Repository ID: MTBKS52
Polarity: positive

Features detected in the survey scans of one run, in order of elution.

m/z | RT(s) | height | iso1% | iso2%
140.996 | 887 | 3.8e1 | - | -
606.604 | 887 | 2.0e1 | - | -
562.535 | 887 | 1.9e1 | - | -
494.473 | 887 | 1.7e1 | - | -
628.564 | 887 | 1.2e1 | - | -
149.028 | 887 | 9.1e0 | - | -
270.280 | 887 | 8.1e0 | - | -
616.588 | 888 | 9.1e0 | - | -
442.436 | 888 | 7.7e0 | - | -
531.376 | 888 | 5.1e0 | - | -
141.989 | 888 | 3.2e1 | - | -
564.545 | 888 | 1.6e1 | - | -
556.468 | 888 | 4.1e0 | - | -
604.570 | 889 | 2.1e1 | - | -
622.622 | 889 | 1.8e1 | - | -
482.472 | 889 | 1.6e1 | - | -
546.500 | 889 | 1.3e1 | - | -
634.631 | 889 | 1.3e1 | - | -
270.094 | 889 | 1.2e1 | - | -
542.218 | 889 | 1.2e1 | - | -
508.275 | 889 | 4.1e0 | - | -
547.505 | 890 | 9.1e0 | - | -
554.559 | 890 | 1.6e1 | - | -
185.987 | 890 | 1.0e1 | - | -
692.673 | 890 | 6.2e0 | - | -
617.571 | 890 | 6.1e0 | - | -
117.965 | 891 | 1.2e1 | - | -
556.561 | 891 | 8.1e0 | - | -
399.307 | 891 | 7.9e0 | - | -
578.198 | 891 | 7.1e0 | - | -
608.600 | 891 | 2.0e1 | - | -
510.508 | 891 | 1.9e1 | - | -
550.528 | 892 | 2.0e1 | - | -
102.128 | 892 | 1.6e1 | - | -
541.202 | 892 | 1.5e1 | - | -
636.641 | 892 | 1.3e1 | - | -
100.959 | 892 | 1.1e1 | - | -
522.507 | 892 | 2.1e1 | - | -
507.264 | 892 | 1.6e1 | - | -
114.017 | 892 | 1.5e1 | - | -
170.099 | 892 | 5.1e0 | - | -
484.486 | 893 | 1.1e1 | - | -
609.601 | 893 | 1.0e1 | - | -
500.510 | 893 | 6.1e0 | - | -
256.915 | 893 | 2.0e1 | - | -
580.580 | 893 | 1.9e1 | - | -
516.455 | 893 | 1.2e1 | - | -
440.415 | 893 | 7.1e0 | - | -
182.187 | 894 | 1.4e1 | - | -
492.449 | 895 | 1.5e1 | - | -
604.566 | 895 | 1.4e1 | - | -
599.541 | 895 | 8.1e0 | - | -
606.582 | 896 | 2.8e1 | - | -
138.982 | 896 | 2.0e1 | - | -
114.021 | 896 | 2.0e1 | - | -
244.891 | 896 | 2.3e1 | - | -
576.545 | 896 | 1.7e1 | - | -
480.456 | 896 | 1.6e1 | - | -
595.589 | 896 | 1.1e1 | - | -
246.886 | 896 | 9.1e0 | - | -
575.518 | 897 | 8.4e0 | - | -
544.497 | 897 | 1.0e1 | - | -
274.910 | 897 | 7.1e0 | - | -
548.529 | 898 | 2.5e1 | - | -
138.979 | 898 | 2.0e1 | - | -
560.519 | 898 | 1.4e1 | - | -
137.969 | 898 | 1.2e1 | - | -
103.961 | 898 | 9.1e0 | - | -
304.903 | 898 | 6.1e0 | - | -
493.464 | 898 | 5.7e0 | - | -
524.516 | 898 | 2.4e1 | - | -
550.536 | 898 | 2.2e1 | - | -
484.497 | 898 | 1.5e1 | - | -
507.458 | 898 | 9.1e0 | - | -
115.968 | 899 | 4.1e1 | - | -
577.537 | 899 | 8.3e0 | - | -
536.522 | 899 | 3.1e1 | - | -
165.994 | 899 | 2.7e1 | - | -
466.442 | 899 | 1.4e1 | - | -
662.647 | 899 | 1.3e1 | - | -
282.282 | 899 | 1.0e1 | - | -
102.085 | 899 | 9.1e0 | - | -
100.956 | 900 | 1.3e1 | - | -
586.546 | 900 | 1.3e1 | - | -
579.567 | 900 | 1.1e1 | - | -
575.533 | 900 | 1.0e1 | - | -
109.525 | 900 | 7.1e0 | - | -
580.570 | 901 | 2.1e1 | - | -
632.607 | 901 | 1.7e1 | - | -
247.886 | 901 | 1.2e1 | - | -
453.794 | 901 | 2.3e1 | - | -
562.530 | 901 | 2.3e1 | - | -
114.015 | 901 | 2.1e1 | - | -
588.542 | 901 | 1.8e1 | - | -
540.542 | 901 | 1.7e1 | - | -
549.518 | 901 | 1.4e1 | - | -
182.191 | 901 | 9.1e0 | - | -
105.957 | 901 | 8.1e0 | - | -
498.509 | 902 | 2.3e1 | - | -
494.472 | 902 | 1.9e1 | - | -
648.629 | 902 | 1.9e1 | - | -
617.560 | 902 | 1.0e1 | - | -
651.638 | 902 | 8.1e0 | - | -
720.694 | 902 | 5.4e0 | - | -
144.983 | 902 | 3.3e1 | - | -
146.986 | 902 | 1.9e1 | - | -
546.501 | 902 | 1.9e1 | - | -
624.646 | 902 | 1.7e1 | - | -
102.511 | 902 | 1.3e1 | - | -
591.573 | 902 | 1.2e1 | - | -
465.398 | 902 | 7.1e0 | - | -
650.667 | 903 | 2.1e1 | - | -
644.618 | 903 | 1.4e1 | - | -
710.629 | 903 | 6.1e0 | - | -
510.501 | 903 | 2.7e1 | - | -
532.478 | 903 | 2.7e1 | - | -
465.271 | 903 | 1.3e1 | - | -
715.178 | 903 | 1.3e1 | - | -
631.584 | 903 | 1.1e1 | - | -
518.476 | 904 | 1.6e1 | - | -
566.570 | 904 | 2.3e1 | - | -
610.611 | 904 | 2.2e1 | - | -
188.988 | 904 | 1.5e1 | - | -
466.434 | 904 | 1.3e1 | - | -
504.455 | 904 | 1.0e1 | - | -
672.693 | 904 | 6.1e0 | - | -
665.619 | 905 | 1.7e1 | - | -
302.899 | 905 | 1.2e1 | - | -
111.772 | 905 | 6.1e0 | - | -
110.022 | 905 | 2.6e1 | - | -
658.607 | 905 | 1.7e1 | - | -
478.436 | 905 | 1.1e1 | - | -
702.664 | 905 | 1.1e1 | - | -
313.272 | 906 | 3.2e1 | - | -
536.521 | 906 | 3.1e1 | - | -
100.962 | 906 | 2.9e1 | - | -
338.343 | 906 | 2.4e1 | - | -
634.634 | 906 | 2.2e1 | - | -
103.961 | 906 | 1.9e1 | - | -
102.133 | 906 | 1.5e1 | - | -
567.556 | 906 | 1.2e1 | - | -
142.991 | 906 | 3.4e1 | - | -
618.597 | 906 | 2.4e1 | - | -
453.785 | 906 | 2.3e1 | - | -
572.501 | 906 | 1.5e1 | - | -
623.632 | 906 | 1.3e1 | - | -
533.488 | 906 | 1.0e1 | - | -
131.538 | 906 | 8.1e0 | - | -
715.189 | 907 | 1.6e1 | - | -
101.963 | 907 | 1.4e1 | - | -
500.536 | 907 | 1.3e1 | - | -
497.495 | 907 | 1.3e1 | - | -
124.971 | 907 | 1.2e1 | - | -
617.557 | 907 | 1.0e1 | - | -
601.559 | 907 | 6.1e0 | - | -
550.531 | 907 | 3.5e1 | - | -
692.684 | 907 | 1.3e1 | - | -
465.245 | 907 | 7.1e0 | - | -
110.928 | 907 | 6.9e0 | - | -
138.984 | 908 | 3.2e1 | - | -
313.279 | 908 | 2.8e1 | - | -
114.018 | 908 | 2.8e1 | - | -
586.528 | 908 | 1.3e1 | - | -
291.892 | 908 | 9.1e0 | - | -
508.495 | 908 | 3.1e1 | - | -
117.963 | 908 | 2.3e1 | - | -
568.593 | 908 | 1.7e1 | - | -
113.520 | 908 | 1.7e1 | - | -
558.475 | 908 | 9.1e0 | - | -
111.283 | 908 | 7.4e0 | - | -
654.337 | 908 | 6.1e0 | - | -
646.624 | 909 | 2.1e1 | - | -
507.278 | 909 | 1.8e1 | - | -
183.964 | 909 | 1.6e1 | - | -
570.490 | 909 | 1.3e1 | - | -
666.674 | 909 | 1.2e1 | - | -
535.506 | 909 | 1.0e1 | - | -
622.634 | 909 | 3.4e1 | - | -
285.915 | 909 | 1.1e1 | - | -
555.565 | 909 | 1.1e1 | - | -
505.251 | 909 | 7.1e0 | - | -
101.510 | 910 | 3.4e1 | - | -
146.986 | 910 | 3.0e1 | - | -
553.546 | 910 | 1.9e1 | - | -
156.995 | 910 | 1.7e1 | - | -
246.883 | 910 | 1.5e1 | - | -
511.515 | 910 | 1.4e1 | - | -
109.519 | 910 | 9.1e0 | - | -
632.599 | 910 | 3.5e1 | - | -
552.556 | 910 | 3.2e1 | - | -
624.643 | 910 | 1.9e1 | - | -
665.662 | 910 | 1.3e1 | - | -
102.508 | 910 | 1.2e1 | - | -
583.606 | 910 | 7.1e0 | - | -
391.813 | 910 | 7.1e0 | - | -
492.458 | 911 | 1.7e1 | - | -
579.557 | 911 | 1.6e1 | - | -
658.606 | 911 | 1.6e1 | - | -
391.280 | 911 | 1.0e1 | - | -
207.014 | 911 | 7.1e0 | - | -
